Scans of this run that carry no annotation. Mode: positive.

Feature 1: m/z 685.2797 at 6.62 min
• [113.0323:3]
• [163.0907:3]
• [164.0856:29]
• [207.0819:3]
• [239.0797:2]
• [276.1469:13]
• [284.9970:2]
• [304.1436:15]
• [311.2864:3]
• [355.0605:8]
• [374.2581:14]
• [493.1783:5]
• [519.1898:3]
• [537.1998:3]
• [538.2068:2]
• [575.2632:3]
• [583.2430:3]
• [593.2319:63]
• [594.2330:24]
• [595.2311:24]
• [596.2300:6]
• [607.2459:6]
• [608.2520:3]
• [609.2463:3]
• [621.2257:25]
• [622.2295:13]
• [623.2268:8]
• [624.2275:3]
• [625.2251:3]
• [639.2349:4]
• [649.3046:4]
• [667.2689:100]
• [668.2718:44]
• [669.2671:35]
• [670.2693:11]
• [685.2778:38]

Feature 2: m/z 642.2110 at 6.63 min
• [73.0139:10]
• [91.0270:4]
• [149.0221:8]
• [167.0344:10]
• [207.0155:3]
• [221.0672:3]
• [223.0475:24]
• [224.0490:4]
• [225.0272:16]
• [237.0641:85]
• [238.0655:17]
• [239.0654:10]
• [266.9858:10]
• [281.0389:13]
• [282.0387:3]
• [284.9977:45]
• [285.9988:9]
• [286.9963:6]
• [297.0714:6]
• [299.0509:54]
• [300.0517:15]
• [301.0495:8]
• [303.0089:4]
• [341.0083:8]
• [355.0616:100]
• [356.0631:33]
• [357.0594:19]
• [358.0599:4]
• [359.0210:24]
• [360.0198:8]
• [361.0184:5]
• [371.0930:15]
• [372.0941:5]
• [373.0774:5]
• [429.0836:9]
• [430.0842:3]

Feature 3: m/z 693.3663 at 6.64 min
• [156.0173:4]
• [169.0257:7]
• [281.1223:12]
• [309.1572:22]
• [311.2853:9]
• [365.2204:6]
• [459.2119:6]
• [473.2310:11]
• [503.2418:8]
• [531.2384:28]
• [532.2421:8]
• [549.2867:11]
• [550.2885:5]
• [559.2693:78]
• [560.2740:34]
• [561.2771:12]
• [573.2854:100]
• [574.2884:41]
• [575.2925:7]
• [577.2831:13]
• [587.2669:19]
• [588.2690:9]
• [591.2950:6]
• [593.2776:14]
• [594.2831:5]
• [601.2791:13]
• [602.2872:6]
• [605.2777:8]
• [633.3080:75]
• [634.3110:32]
• [635.3078:6]
• [647.3235:76]
• [648.3256:34]
• [649.3279:10]
• [651.3188:8]
• [693.3662:83]

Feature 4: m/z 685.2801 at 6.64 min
• [163.0924:2]
• [164.0860:17]
• [276.1466:6]
• [304.1433:7]
• [354.2545:3]
• [355.0616:2]
• [374.2565:7]
• [493.1786:4]
• [507.1905:3]
• [520.1620:2]
• [537.2009:2]
• [565.1982:3]
• [567.2011:2]
• [583.2473:2]
• [585.2475:2]
• [593.2315:62]
• [594.2338:25]
• [595.2304:25]
• [596.2321:7]
• [607.2495:7]
• [608.2545:3]
• [609.2446:3]
• [621.2272:26]
• [622.2290:11]
• [623.2253:9]
• [624.2271:2]
• [625.2245:3]
• [635.2438:2]
• [639.2358:3]
• [650.3052:2]
• [667.2692:100]
• [668.2724:44]
• [669.2690:38]
• [670.2709:10]
• [671.2689:2]
• [685.2799:24]

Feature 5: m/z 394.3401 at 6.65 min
• [134.0717:12]
• [135.0749:1]
• [322.2435:3]
• [323.2501:3]
• [324.2552:1]
• [394.3404:100]

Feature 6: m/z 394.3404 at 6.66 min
• [134.0718:14]
• [135.0753:1]
• [322.2433:3]
• [323.2503:3]
• [324.2539:1]
• [394.3405:100]

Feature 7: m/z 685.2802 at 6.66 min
• [164.0854:14]
• [276.1471:4]
• [304.1445:6]
• [354.2570:2]
• [374.2573:6]
• [493.1782:5]
• [495.1803:2]
• [507.1907:3]
• [519.1902:2]
• [537.2083:2]
• [549.2021:3]
• [565.2006:3]
• [566.2016:2]
• [575.2612:2]
• [593.2307:71]
• [594.2334:27]
• [595.2307:28]
• [596.2324:6]
• [597.2332:2]
• [607.2475:11]
• [608.2482:3]
• [609.2473:4]
• [621.2275:27]
• [622.2308:14]
• [623.2245:11]
• [624.2251:3]
• [625.2252:3]
• [635.2404:3]
• [639.2406:3]
• [649.3027:2]
• [667.2695:100]
• [668.2722:42]
• [669.2670:40]
• [670.2703:11]
• [671.2756:2]
• [685.2806:20]

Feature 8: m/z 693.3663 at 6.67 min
• [169.0267:4]
• [281.1239:9]
• [309.1566:15]
• [311.2829:6]
• [459.2149:4]
• [473.2306:7]
• [503.2422:6]
• [504.2458:3]
• [531.2354:11]
• [532.2393:5]
• [549.2864:11]
• [550.2830:5]
• [559.2686:100]
• [560.2719:38]
• [561.2791:10]
• [573.2863:42]
• [574.2893:18]
• [575.2904:4]
• [577.2818:11]
• [578.2855:8]
• [587.2637:20]
• [588.2670:9]
• [593.2781:6]
• [601.2786:7]
• [602.2843:3]
• [605.2740:3]
• [633.3079:90]
• [634.3124:42]
• [635.3141:9]
• [647.3225:37]
• [648.3259:16]
• [649.3271:4]
• [650.3117:4]
• [651.3148:6]
• [652.3234:3]
• [693.3654:71]

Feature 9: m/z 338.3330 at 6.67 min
• [71.0520:1]
• [81.0386:1]
• [83.0547:9]
• [85.0675:2]
• [86.0643:1]
• [88.0433:1]
• [93.0402:6]
• [95.0560:4]
• [97.0334:3]
• [97.0707:5]
• [100.0466:5]
• [107.0590:3]
• [109.0735:6]
• [111.0532:4]
• [111.0903:4]
• [114.0647:3]
• [121.0751:5]
• [123.0881:2]
• [125.0704:2]
• [128.0822:4]
• [134.9888:3]
• [135.0927:6]
• [139.0862:3]
• [149.1105:6]
• [163.1264:3]
• [167.9726:100]
• [168.9755:10]
• [169.9681:8]
• [247.2239:2]
• [256.2456:1]
• [261.2413:1]
• [296.3179:2]
• [303.2963:2]
• [321.3030:3]
• [336.1710:5]
• [338.3313:5]

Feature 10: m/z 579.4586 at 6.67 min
• [147.0420:3]
• [149.0207:5]
• [167.0352:10]
• [169.0285:5]
• [265.1977:4]
• [281.1586:3]
• [293.2331:5]
• [295.1797:4]
• [323.2084:4]
• [365.2582:49]
• [366.2618:14]
• [379.2738:6]
• [407.3110:8]
• [408.3185:4]
• [418.9901:3]
• [421.3181:7]
• [435.3377:10]
• [461.2307:3]
• [463.3753:8]
• [465.3540:3]
• [474.9982:5]
• [477.3503:26]
• [478.3547:7]
• [493.3826:5]
• [505.3829:100]
• [506.3880:32]
• [507.2727:5]
• [507.3863:6]
• [535.2695:43]
• [536.2744:12]
• [561.4478:17]
• [562.4508:8]
• [576.5478:3]
• [577.3143:62]
• [577.4442:6]
• [579.4582:48]

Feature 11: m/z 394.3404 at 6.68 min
• [134.0718:14]
• [135.0750:1]
• [322.2431:3]
• [323.2500:3]
• [324.2545:1]
• [394.3402:100]

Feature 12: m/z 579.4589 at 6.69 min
• [123.0153:5]
• [149.0203:4]
• [167.0338:4]
• [169.0248:5]
• [207.1176:5]
• [239.1094:5]
• [267.1447:7]
• [281.1588:6]
• [293.2365:5]
• [295.1764:7]
• [321.1626:3]
• [365.2570:51]
• [366.2623:14]
• [379.2736:7]
• [407.3076:8]
• [408.3096:4]
• [421.3227:9]
• [435.3388:9]
• [436.3456:6]
• [461.2306:4]
• [463.3765:9]
• [477.3519:38]
• [478.3543:8]
• [493.3849:4]
• [494.3889:5]
• [505.3837:100]
• [506.3861:44]
• [507.3912:6]
• [535.2673:36]
• [536.2701:14]
• [561.4503:22]
• [562.4547:9]
• [576.5515:5]
• [577.3167:60]
• [577.4421:6]
• [579.4542:36]

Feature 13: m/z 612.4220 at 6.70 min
• [84.9966:35]
• [86.0013:2]
• [86.0664:2]
• [100.0826:31]
• [103.0104:3]
• [109.0730:3]
• [121.0749:1]
• [123.0163:1]
• [156.1159:35]
• [157.1208:4]
• [171.0804:30]
• [172.0835:3]
• [199.0783:51]
• [200.0793:4]
• [224.1496:11]
• [225.1532:1]
• [255.2196:3]
• [281.0399:2]
• [283.2545:3]
• [287.2212:2]
• [298.1906:14]
• [299.1946:4]
• [326.1870:100]
• [327.1894:21]
• [328.1952:3]
• [346.3007:10]
• [355.0584:2]
• [367.2425:2]
• [394.3372:1]
• [395.2632:1]
• [439.2789:2]
• [535.3957:4]
• [609.3369:7]
• [609.4716:3]
• [610.3409:4]
• [610.5007:2]

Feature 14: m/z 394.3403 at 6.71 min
• [134.0719:15]
• [135.0753:2]
• [322.2433:4]
• [323.2502:4]
• [324.2547:1]
• [394.3404:100]

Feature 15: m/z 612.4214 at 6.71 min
• [84.9969:40]
• [100.0830:36]
• [101.0874:2]
• [103.0098:5]
• [105.0418:2]
• [156.1165:31]
• [157.1201:2]
• [171.0807:40]
• [172.0835:2]
• [199.0774:49]
• [200.0809:6]
• [224.1473:6]
• [255.2155:1]
• [270.1482:1]
• [283.2505:3]
• [298.1887:14]
• [299.1939:2]
• [313.2655:2]
• [326.1862:100]
• [327.1906:19]
• [328.1915:2]
• [346.3048:7]
• [347.3000:1]
• [355.0612:3]
• [394.3412:3]
• [439.2794:3]
• [507.3647:1]
• [535.3975:2]
• [547.4719:2]
• [609.3359:6]
• [609.4816:3]
• [609.5708:1]
• [610.3472:3]
• [610.4752:2]
• [610.5237:2]
• [610.6115:1]

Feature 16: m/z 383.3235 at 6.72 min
• [69.0359:10]
• [81.0385:11]
• [95.0556:7]
• [97.0352:100]
• [98.0358:8]
• [105.0405:11]
• [107.0593:9]
• [109.0369:99]
• [110.0403:12]
• [111.0889:18]
• [121.0386:40]
• [121.0740:5]
• [123.0541:12]
• [133.0766:9]
• [135.0910:6]
• [145.0772:8]
• [147.0539:10]
• [157.0777:7]
• [159.0924:6]
• [161.1100:7]
• [173.0776:9]
• [179.0470:5]
• [179.0856:10]
• [195.0841:8]
• [201.1459:7]
• [215.1629:9]
• [221.0957:6]
• [225.1438:5]
• [237.0968:8]
• [242.1496:5]
• [253.1806:7]
• [255.1113:6]
• [268.1660:5]
• [271.1923:14]
• [381.3051:22]
• [383.3232:45]

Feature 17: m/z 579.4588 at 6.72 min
• [123.0153:4]
• [169.0264:7]
• [179.0839:3]
• [207.1173:7]
• [267.1443:5]
• [281.1545:4]
• [293.2338:4]
• [295.1774:4]
• [305.1615:4]
• [365.2597:38]
• [366.2616:9]
• [379.2748:5]
• [393.2878:4]
• [407.3051:11]
• [421.3270:6]
• [435.3390:8]
• [436.3525:4]
• [463.3712:4]
• [465.3539:5]
• [477.3517:54]
• [478.3512:19]
• [479.3621:4]
• [493.3816:6]
• [505.3831:100]
• [506.3885:31]
• [507.2699:5]
• [507.3889:6]
• [535.2696:36]
• [536.2723:16]
• [537.2750:4]
• [561.4479:26]
• [562.4503:13]
• [576.5574:4]
• [577.3159:61]
• [577.4315:7]
• [579.4588:46]

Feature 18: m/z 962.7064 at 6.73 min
• [178.1001:19]
• [206.1342:8]
• [224.1477:6]
• [278.1591:19]
• [279.1657:15]
• [292.1773:3]
• [294.1425:3]
• [311.1601:8]
• [350.2061:3]
• [366.1796:5]
• [368.1970:3]
• [377.2340:4]
• [394.3388:3]
• [405.2662:100]
• [406.2693:30]
• [407.2731:4]
• [476.3044:8]
• [479.2705:4]
• [480.2680:3]
• [493.2731:5]
• [495.2716:4]
• [525.2634:4]
• [532.3698:30]
• [533.3701:9]
• [548.3639:31]
• [549.3640:10]
• [562.3462:13]
• [576.3588:7]
• [590.3771:4]
• [605.3970:6]
• [634.4079:7]
• [636.4203:6]
• [650.3991:44]
• [651.4023:18]
• [652.4152:32]
• [653.4160:9]

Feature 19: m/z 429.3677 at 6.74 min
• [95.0552:4]
• [109.0723:2]
• [135.0562:4]
• [137.0718:6]
• [139.0511:2]
• [145.0783:2]
• [149.0729:13]
• [150.0762:2]
• [159.0938:2]
• [163.0904:16]
• [164.0942:3]
• [165.0696:100]
• [166.0733:11]
• [173.0758:2]
• [173.1119:3]
• [175.0913:6]
• [177.0707:21]
• [177.1083:4]
• [179.0868:3]
• [187.0920:4]
• [189.1086:3]
• [191.0882:16]
• [192.0910:2]
• [201.1094:3]
• [203.0880:2]
• [205.1046:14]
• [206.1089:3]
• [215.1241:3]
• [219.1212:8]
• [233.1388:6]
• [247.1547:4]
• [261.1709:2]
• [275.1866:2]
• [289.2043:2]
• [401.3328:2]
• [429.3668:14]

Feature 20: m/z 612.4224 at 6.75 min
• [84.9969:41]
• [86.0011:2]
• [100.0824:37]
• [101.0863:3]
• [103.0111:3]
• [105.0406:2]
• [125.0695:1]
• [156.1167:35]
• [157.1203:3]
• [171.0807:44]
• [172.0837:4]
• [173.0848:2]
• [199.0779:48]
• [200.0816:6]
• [223.0449:1]
• [224.1476:11]
• [225.1508:1]
• [228.1446:2]
• [255.2177:2]
• [268.2565:1]
• [283.2542:4]
• [298.1888:17]
• [299.1944:4]
• [326.1859:100]
• [327.1900:23]
• [328.1956:2]
• [346.3009:6]
• [439.2734:4]
• [469.3632:1]
• [508.3573:1]
• [583.2424:3]
• [609.3399:3]
• [609.4888:2]
• [609.5757:1]
• [610.3388:4]
• [610.5032:1]

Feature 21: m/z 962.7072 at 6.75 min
• [178.1001:21]
• [179.1037:3]
• [206.1336:10]
• [224.1462:5]
• [278.1605:25]
• [279.1671:14]
• [292.1772:4]
• [311.1607:8]
• [350.2090:4]
• [366.1782:6]
• [377.2305:5]
• [405.2661:100]
• [406.2690:31]
• [407.2726:6]
• [476.3040:6]
• [479.2689:7]
• [493.2696:4]
• [495.2602:5]
• [532.3696:33]
• [533.3735:14]
• [534.3151:4]
• [548.3643:27]
• [549.3638:10]
• [562.3447:9]
• [576.3609:8]
• [590.3777:6]
• [604.3909:5]
• [605.4008:9]
• [606.4018:5]
• [634.4034:9]
• [636.4129:8]
• [650.3990:44]
• [651.4012:18]
• [652.4133:35]
• [653.4202:12]
• [682.4276:4]

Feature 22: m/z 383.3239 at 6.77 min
• [69.0359:12]
• [81.0373:8]
• [95.0554:13]
• [97.0359:66]
• [105.0412:9]
• [107.0569:8]
• [109.0364:100]
• [109.0734:10]
• [110.0410:10]
• [111.0885:26]
• [119.0573:4]
• [123.0546:15]
• [123.0906:6]
• [137.0695:5]
• [143.0594:7]
• [145.0777:5]
• [147.0948:5]
• [149.0723:8]
• [149.1098:9]
• [157.0766:8]
• [161.0756:7]
• [161.1110:6]
• [163.0919:5]
• [163.1309:5]
• [173.1131:5]
• [175.0930:7]
• [175.1270:6]
• [185.1147:7]
• [201.1452:6]
• [203.1245:4]
• [237.0927:6]
• [255.1079:7]
• [255.1918:7]
• [271.1924:10]
• [365.3100:5]
• [383.3218:55]

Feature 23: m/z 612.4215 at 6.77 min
• [84.9974:42]
• [86.0013:2]
• [100.0834:36]
• [101.0865:3]
• [103.0101:2]
• [135.0917:1]
• [156.1162:31]
• [157.1174:4]
• [171.0807:44]
• [172.0847:4]
• [181.0653:2]
• [189.0923:2]
• [199.0786:54]
• [200.0795:4]
• [201.0842:1]
• [214.1616:2]
• [224.1488:10]
• [225.1488:1]
• [228.1403:3]
• [255.2181:3]
• [268.2461:2]
• [283.2505:4]
• [298.1882:20]
• [299.1927:4]
• [326.1862:100]
• [327.1906:20]
• [328.1906:2]
• [346.3008:4]
• [355.0641:1]
• [374.3309:2]
• [469.3532:2]
• [537.1970:2]
• [583.2444:2]
• [609.3397:5]
• [609.5034:3]
• [610.3433:3]

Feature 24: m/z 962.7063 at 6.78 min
• [178.1003:19]
• [206.1341:8]
• [224.1484:8]
• [278.1603:21]
• [279.1696:10]
• [292.1762:4]
• [311.1590:5]
• [350.2087:4]
• [366.1806:4]
• [377.2337:5]
• [394.3371:5]
• [405.2655:100]
• [406.2695:26]
• [407.2749:5]
• [476.3076:7]
• [479.2720:4]
• [495.2652:5]
• [532.3703:32]
• [533.3719:11]
• [534.3120:4]
• [548.3649:27]
• [549.3600:10]
• [562.3436:10]
• [576.3589:7]
• [577.3621:4]
• [590.3745:4]
• [605.4001:7]
• [634.4039:10]
• [636.4214:7]
• [650.3997:43]
• [651.3993:16]
• [652.4139:33]
• [653.4174:12]
• [682.4208:6]
• [960.6965:4]
• [962.6940:8]

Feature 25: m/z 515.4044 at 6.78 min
• [93.0395:1]
• [123.0160:4]
• [193.1007:100]
• [194.1040:13]
• [227.1511:1]
• [235.0787:12]
• [236.0822:2]
• [237.0930:16]
• [238.0962:3]
• [241.0888:2]
• [399.2766:2]
• [472.4246:1]
• [513.4055:2]
• [515.4019:6]

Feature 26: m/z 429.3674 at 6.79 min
• [95.0560:2]
• [109.0732:2]
• [131.0601:2]
• [135.0557:4]
• [137.0723:5]
• [139.0511:3]
• [149.0731:13]
• [159.0951:3]
• [163.0901:19]
• [164.0930:2]
• [165.0696:100]
• [166.0731:12]
• [173.1120:3]
• [175.0914:6]
• [177.0710:20]
• [177.1071:3]
• [178.0745:2]
• [179.0868:2]
• [187.0921:3]
• [187.1289:2]
• [189.1082:2]
• [191.0872:16]
• [192.0909:3]
• [201.1092:4]
• [203.0891:2]
• [204.0954:2]
• [205.1044:17]
• [206.1088:3]
• [215.1262:2]
• [219.1216:9]
• [233.1375:5]
• [247.1533:2]
• [275.1866:2]
• [289.2048:2]
• [303.2198:2]
• [429.3663:12]

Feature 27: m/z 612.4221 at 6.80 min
• [84.9969:49]
• [86.0002:2]
• [100.0831:28]
• [101.0854:4]
• [105.0418:3]
• [123.0141:2]
• [140.0847:2]
• [156.1160:31]
• [157.1183:4]
• [158.0909:2]
• [171.0804:42]
• [172.0860:4]
• [199.0781:42]
• [200.0823:5]
• [224.1484:16]
• [225.1479:2]
• [228.1444:6]
• [229.1521:2]
• [268.2530:2]
• [298.1890:14]
• [299.1898:2]
• [326.1862:100]
• [327.1904:22]
• [328.1855:3]
• [346.3006:5]
• [374.3308:2]
• [440.2785:2]
• [469.3570:2]
• [547.4761:2]
• [565.2844:2]
• [609.2758:2]
• [609.3358:6]
• [609.4876:3]
• [610.3417:2]
• [610.4993:3]
• [610.5756:2]

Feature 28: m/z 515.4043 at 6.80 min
• [123.0175:4]
• [123.0543:2]
• [137.0345:2]
• [145.0774:2]
• [163.0862:3]
• [181.0702:2]
• [183.0445:3]
• [191.0883:2]
• [193.1009:100]
• [194.1045:6]
• [197.0612:2]
• [235.0782:55]
• [236.0815:7]
• [237.0950:15]
• [248.1172:2]
• [255.1043:2]
• [256.2482:4]
• [311.1325:3]
• [398.2719:3]
• [399.2853:2]
• [471.4135:4]
• [512.3992:3]
• [513.3897:8]

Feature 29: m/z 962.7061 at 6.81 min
• [156.1167:3]
• [167.0333:4]
• [178.0998:24]
• [206.1347:10]
• [224.1472:7]
• [278.1608:21]
• [279.1656:9]
• [292.1761:6]
• [311.1622:6]
• [350.2089:5]
• [405.2665:100]
• [406.2694:28]
• [476.3097:6]
• [477.3104:5]
• [479.2689:6]
• [493.2774:6]
• [495.2706:4]
• [532.3698:30]
• [533.3697:6]
• [548.3634:27]
• [549.3669:12]
• [550.3722:4]
• [562.3475:7]
• [563.3530:4]
• [576.3647:7]
• [605.4016:7]
• [606.4022:5]
• [634.3986:5]
• [636.4213:6]
• [650.3989:40]
• [651.4063:12]
• [652.4177:32]
• [653.4166:15]
• [654.4210:4]
• [960.6902:9]
• [962.6982:10]

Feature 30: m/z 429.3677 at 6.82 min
• [95.0557:2]
• [109.0734:3]
• [135.0561:5]
• [137.0721:6]
• [139.0513:3]
• [149.0731:14]
• [151.0516:2]
• [159.0953:3]
• [163.0903:19]
• [164.0939:3]
• [165.0695:100]
• [166.0732:12]
• [173.0752:3]
• [173.1117:3]
• [175.0910:7]
• [177.0706:19]
• [177.1069:4]
• [178.0749:2]
• [179.0865:2]
• [187.0929:4]
• [189.1093:2]
• [190.0799:2]
• [191.0875:20]
• [192.0907:2]
• [201.1092:4]
• [203.0893:2]
• [205.1042:16]
• [206.1078:2]
• [215.1249:3]
• [219.1214:8]
• [233.1378:5]
• [247.1543:3]
• [261.1696:2]
• [275.1877:2]
• [289.2043:2]
• [429.3671:11]

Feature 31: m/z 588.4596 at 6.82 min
• [206.1342:17]
• [207.1366:3]
• [228.1427:7]
• [245.1015:3]
• [250.1267:19]
• [251.1308:3]
• [260.1213:2]
• [310.1518:100]
• [311.1547:17]
• [312.1553:1]
• [558.0131:2]
• [585.4826:1]
• [585.6120:1]
• [586.5394:2]
• [586.5908:1]
• [588.4612:5]

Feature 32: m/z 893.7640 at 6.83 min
• [163.0896:3]
• [165.0700:18]
• [166.0727:2]
• [175.0921:1]
• [191.0875:1]
• [205.1045:2]
• [219.1218:1]
• [224.1479:6]
• [233.1378:1]
• [275.1885:1]
• [289.2026:1]
• [303.2222:1]
• [401.3353:1]
• [411.3537:1]
• [429.3672:100]
• [430.3709:31]
• [431.3756:4]
• [890.6516:3]
• [891.6493:2]

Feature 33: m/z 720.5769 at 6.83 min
• [122.0316:31]
• [123.0370:4]
• [136.0487:4]
• [164.0856:4]
• [178.1003:13]
• [192.1177:16]
• [207.1410:7]
• [220.1511:36]
• [221.1542:7]
• [222.1322:4]
• [274.2007:5]
• [277.2003:5]
• [290.2330:64]
• [291.2366:13]
• [304.2164:4]
• [306.2296:100]
• [307.2340:19]
• [308.2385:4]
• [317.2593:7]
• [318.1939:5]
• [334.2250:16]
• [348.2453:8]
• [363.2657:16]
• [364.2742:5]
• [378.2563:9]
• [392.2674:7]
• [395.2588:6]
• [406.2492:8]
• [407.3107:5]
• [408.2645:28]
• [409.2698:7]
• [410.2819:17]
• [411.2864:6]
• [674.5678:4]
• [718.5779:3]
• [720.5706:3]

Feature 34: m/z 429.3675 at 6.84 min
• [95.0554:3]
• [135.0560:4]
• [137.0718:7]
• [139.0505:2]
• [149.0728:13]
• [151.0537:2]
• [159.0939:3]
• [163.0900:17]
• [165.0695:100]
• [166.0733:11]
• [173.0761:2]
• [173.1116:3]
• [175.0915:6]
• [177.0705:18]
• [177.1073:3]
• [178.0735:2]
• [179.0857:2]
• [187.0921:4]
• [189.1091:2]
• [191.0877:15]
• [192.0916:2]
• [201.1088:4]
• [203.0892:2]
• [205.1042:17]
• [206.1077:2]
• [215.1262:2]
• [219.1211:9]
• [233.1382:3]
• [247.1543:3]
• [261.1714:2]
• [275.1874:2]
• [289.2042:2]
• [303.2203:2]
• [401.3339:2]
• [411.3559:2]
• [429.3673:13]

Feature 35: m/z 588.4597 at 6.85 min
• [206.1330:17]
• [207.1378:3]
• [228.1433:7]
• [245.1000:3]
• [250.1267:19]
• [251.1311:3]
• [310.1516:100]
• [311.1551:17]
• [312.1597:2]
• [517.3849:1]
• [558.0182:3]
• [585.4119:1]
• [585.6138:2]
• [586.4183:1]
• [586.5297:1]
• [586.5977:1]
• [588.4589:6]

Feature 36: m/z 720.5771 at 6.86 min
• [109.0223:5]
• [122.0315:33]
• [123.0367:3]
• [150.0660:3]
• [155.0320:3]
• [178.0995:11]
• [192.1168:14]
• [207.1421:3]
• [211.1002:3]
• [220.1507:32]
• [221.1533:6]
• [222.1306:4]
• [264.1878:3]
• [274.2027:4]
• [277.1980:4]
• [279.1437:4]
• [290.2329:58]
• [291.2373:13]
• [306.2296:100]
• [307.2331:18]
• [317.2586:9]
• [334.2268:13]
• [348.2415:4]
• [363.2658:11]
• [364.2683:3]
• [378.2548:8]
• [392.2708:8]
• [395.2582:6]
• [406.2483:6]
• [407.3062:5]
• [408.2667:21]
• [409.2695:5]
• [410.2814:18]
• [607.2891:3]
• [647.3774:4]
• [663.3104:3]

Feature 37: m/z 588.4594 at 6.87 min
• [206.1340:17]
• [207.1372:2]
• [228.1447:7]
• [245.0983:3]
• [250.1269:19]
• [251.1311:2]
• [268.1393:1]
• [275.1126:1]
• [310.1515:100]
• [311.1556:17]
• [312.1577:2]
• [517.3831:1]
• [558.0180:2]
• [585.6101:2]
• [586.5291:2]
• [588.4604:5]

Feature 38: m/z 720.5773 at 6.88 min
• [109.0221:5]
• [122.0312:38]
• [123.0366:4]
• [165.0930:3]
• [178.1001:8]
• [192.1163:12]
• [207.1423:5]
• [220.1512:31]
• [221.1544:6]
• [222.1321:4]
• [274.2042:3]
• [277.2023:8]
• [290.2348:58]
• [291.2357:10]
• [306.2297:100]
• [307.2337:18]
• [308.2360:3]
• [317.2603:5]
• [318.1953:3]
• [334.2254:13]
• [335.2282:3]
• [348.2438:7]
• [363.2654:12]
• [378.2536:11]
• [392.2669:6]
• [394.2820:3]
• [395.2552:7]
• [406.2505:9]
• [407.3059:4]
• [408.2647:25]
• [409.2704:6]
• [410.2818:15]
• [411.2879:4]
• [607.2946:4]
• [703.3989:3]
• [718.5637:3]

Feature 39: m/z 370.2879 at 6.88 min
• [83.0544:6]
• [95.0565:7]
• [97.0713:5]
• [100.0827:16]
• [105.0424:27]
• [107.0579:6]
• [109.0728:7]
• [111.0898:6]
• [121.0740:6]
• [125.0702:7]
• [125.1059:6]
• [128.0840:16]
• [135.0934:7]
• [142.0988:22]
• [146.0943:21]
• [149.1091:17]
• [153.1050:7]
• [156.1158:12]
• [163.1266:14]
• [167.1211:6]
• [184.1503:17]
• [198.1676:21]
• [212.1824:22]
• [219.1952:12]
• [226.1988:11]
• [231.1047:6]
• [236.0949:12]
• [237.1027:21]
• [237.2072:6]
• [243.1049:20]
• [245.1035:9]
• [268.2500:100]
• [269.2550:13]
• [284.9972:6]
• [368.3799:8]
• [368.4160:7]

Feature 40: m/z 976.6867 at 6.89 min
• [206.1341:21]
• [222.1308:6]
• [224.1477:17]
• [277.1764:6]
• [278.1612:7]
• [333.2410:6]
• [334.1769:14]
• [366.1679:12]
• [431.2819:17]
• [432.2902:7]
• [433.2598:32]
• [459.3115:6]
• [503.3110:8]
• [519.3422:6]
• [545.3648:8]
• [558.3845:6]
• [560.3639:12]
• [616.3962:19]
• [617.4032:9]
• [618.3954:7]
• [632.3870:14]
• [649.3875:19]
• [650.3924:9]
• [664.3960:11]
• [665.3881:9]
• [666.3950:11]
• [676.4135:80]
• [677.4187:33]
• [694.4301:10]
• [732.4085:14]
• [748.4364:33]
• [749.4388:13]
• [750.4364:7]
• [942.6740:6]
• [974.6748:24]
• [976.6883:100]

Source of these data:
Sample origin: Moorena bouillonii
MS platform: impact HD
Study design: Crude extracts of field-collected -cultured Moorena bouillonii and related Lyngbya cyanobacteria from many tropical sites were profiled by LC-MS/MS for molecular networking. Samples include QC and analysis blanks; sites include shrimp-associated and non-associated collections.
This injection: shrimp association: shrimp; setting: Lakshadweep Islands; material: cyanobacterial biomass; latitude and longitude as deposited: 10.55 N, 72.62 E; extract: dichloromethane-methanol (2:1)
Data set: Moorena bouillonii extracts
MassIVE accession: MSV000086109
